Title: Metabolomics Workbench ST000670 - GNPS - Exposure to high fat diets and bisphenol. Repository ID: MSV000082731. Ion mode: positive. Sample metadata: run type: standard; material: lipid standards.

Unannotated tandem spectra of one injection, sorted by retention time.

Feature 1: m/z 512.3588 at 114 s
strong (>30%): 184.0729 512.3594
medium (5-30%): 185.0759 186.0772 494.3503
weak (<5%): 124.9998 133.0852 327.2007 495.3876

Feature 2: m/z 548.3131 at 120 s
strong (>30%): 473.2622 532.3345 548.3079
medium (5-30%): 327.2890 489.2354
weak (<5%): 104.1070 492.2743

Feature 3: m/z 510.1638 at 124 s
strong (>30%): 184.0738 492.3449
medium (5-30%): 104.1084 125.0003 327.2895
weak (<5%): 86.0981 258.1100

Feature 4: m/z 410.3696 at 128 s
strong (>30%): 59.0624 410.3732
weak (<5%): 352.3194 393.2997 393.3202

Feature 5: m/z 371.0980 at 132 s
strong (>30%): 335.2921 352.3187
medium (5-30%): 59.0632 152.0151 168.9780 186.0036 191.1812 329.0906 335.3119 336.3257 344.9896 352.1873 352.2311 352.3528 354.3386 355.0707 371.0996
weak (<5%): 285.0146

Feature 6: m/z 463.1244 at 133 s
strong (>30%): 149.0232 223.0609 299.0629 355.0639 391.2852
medium (5-30%): 149.0393 167.0329 225.0419 285.0114 297.0826 304.2350 328.2663 359.0272 360.0272 371.0966 371.1105 373.0850 446.1215

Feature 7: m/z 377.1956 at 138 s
strong (>30%): 274.9741 292.9853
medium (5-30%): 256.9625 307.0012 313.2065 331.2133 335.0328 377.1978
weak (<5%): 232.9657 250.9740 317.0161 342.2506

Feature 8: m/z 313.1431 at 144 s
strong (>30%): 91.0554 149.0221 313.1438
medium (5-30%): 127.0857 205.0860 212.1378 240.1334 307.9579
weak (<5%): 59.0634 88.1114 170.0446 179.1048 227.0265 240.1574 240.1735 253.0107 288.9968 296.2310

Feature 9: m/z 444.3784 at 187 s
strong (>30%): 59.0623 444.3781
medium (5-30%): 149.0221 250.1771 266.1706 391.2852 399.2523 406.2881 408.3056 427.3095
weak (<5%): 236.1597 278.9109 315.1770 328.2229 329.2965 346.2375 362.3048 427.3786

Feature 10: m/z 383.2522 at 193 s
strong (>30%): 351.3044 369.2875
medium (5-30%): 327.2211 341.2347 352.2512 359.2440 369.2300 383.2510

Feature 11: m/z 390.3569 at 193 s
strong (>30%): 369.2878 383.3312
medium (5-30%): 327.2216 341.2339 345.2425 351.3084 359.2466 383.2507 383.2680 390.3538
weak (<5%): 327.2849

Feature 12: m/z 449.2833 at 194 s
strong (>30%): 327.2200 345.2294 367.2813 443.2669 449.2806
medium (5-30%): 59.0629 104.9924 315.2231 341.2342 359.2471 383.2411 387.2760 389.2624 443.3357
weak (<5%): 369.2617 401.2592 407.2519 443.2186

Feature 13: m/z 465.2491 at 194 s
strong (>30%): 367.2824 449.2845 465.2528
medium (5-30%): 315.2245 341.2326 359.2468 383.2431 389.2612 391.2125 405.2283 423.2390 443.2640 449.2212 449.3289
weak (<5%): 213.0020 327.2113 345.2269 449.3629

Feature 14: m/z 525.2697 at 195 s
strong (>30%): 465.2490 525.2691
medium (5-30%): 367.2746 391.2125 409.2235
weak (<5%): 213.0038 405.2298

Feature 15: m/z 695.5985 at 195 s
strong (>30%): 351.3079
medium (5-30%): 465.2478 695.5995
weak (<5%): 525.2726 580.5388

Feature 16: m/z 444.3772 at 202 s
strong (>30%): 59.0625 444.3784
weak (<5%): 315.1823 328.2202 346.2328 399.2505 399.3572 427.3113

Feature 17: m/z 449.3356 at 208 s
strong (>30%): 59.0625 149.0230 391.2849 436.3408 449.3364
medium (5-30%): 279.1566 413.2696
weak (<5%): 167.0323

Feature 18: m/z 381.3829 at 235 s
strong (>30%): 381.3828
medium (5-30%): 336.3248
weak (<5%): 172.9425 190.9520 195.1250 208.9623 232.9654 250.9756 251.0106 252.9544 278.9655 294.9990 296.9781 301.2892 319.2989

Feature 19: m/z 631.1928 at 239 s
strong (>30%): 355.0703 356.0695 357.0671 358.0658 371.0997 372.1020 373.0967 374.0984 628.1951 631.1926
medium (5-30%): 223.0631 224.0634 285.0090 299.0607 359.0283 445.1160 447.1165 448.1188

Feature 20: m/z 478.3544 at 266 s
strong (>30%): 88.1132 299.0610 355.0688 371.1003
medium (5-30%): 223.0622 225.0420 239.0938 281.0503 285.0084 297.0814
weak (<5%): 88.0764 221.0840 266.9991 283.0285 373.0799

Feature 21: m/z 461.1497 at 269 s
strong (>30%): 285.0081 355.0682 371.0992
medium (5-30%): 71.0625 88.1114 285.0217 299.0577 356.8932 360.3142 400.9007 401.2371 401.2456
weak (<5%): 59.0622 355.0997 374.9358 378.9529

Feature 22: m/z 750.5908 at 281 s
strong (>30%): 413.2664
medium (5-30%): 478.3882

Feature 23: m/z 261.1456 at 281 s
strong (>30%): 98.9749 99.9791 139.9989 158.0155 177.0058 195.0159 195.0519 196.0229 196.0553
medium (5-30%): 116.9849 134.9984 141.0054 158.9928 160.0347 177.0227 177.0588 201.0592 219.0799

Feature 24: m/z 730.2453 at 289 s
strong (>30%): 355.0698 371.1004 429.0887 702.2104 730.2451
medium (5-30%): 223.0631 285.0100 297.0806 299.0619 359.0277 373.0815 445.1174 667.1741
weak (<5%): 225.0421 268.9745 503.1028 519.1335

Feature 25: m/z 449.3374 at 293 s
strong (>30%): 59.0625 449.3351
medium (5-30%): 419.3156
weak (<5%): 149.0236

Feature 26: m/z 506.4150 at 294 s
strong (>30%): 88.1129 449.3398 506.4125
weak (<5%): 449.2786

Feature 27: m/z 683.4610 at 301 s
strong (>30%): 670.4655 683.4612
medium (5-30%): 59.0626 625.4113
weak (<5%): 385.2963 505.3448 623.3102

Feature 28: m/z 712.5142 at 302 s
strong (>30%): 683.4630 712.5126
medium (5-30%): 88.1128
weak (<5%): 670.4720

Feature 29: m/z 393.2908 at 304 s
strong (>30%): 149.0233 150.0262 151.0283 393.2916
medium (5-30%): 167.0333 168.0370 169.0384 280.1635 281.1655 352.3579
weak (<5%): 57.0728 71.0870 113.1329 348.3255

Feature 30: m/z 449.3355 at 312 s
strong (>30%): 59.0626 391.2845 436.3388 449.3365
medium (5-30%): 149.0226 167.0340 413.2657
weak (<5%): 279.1589 419.3224
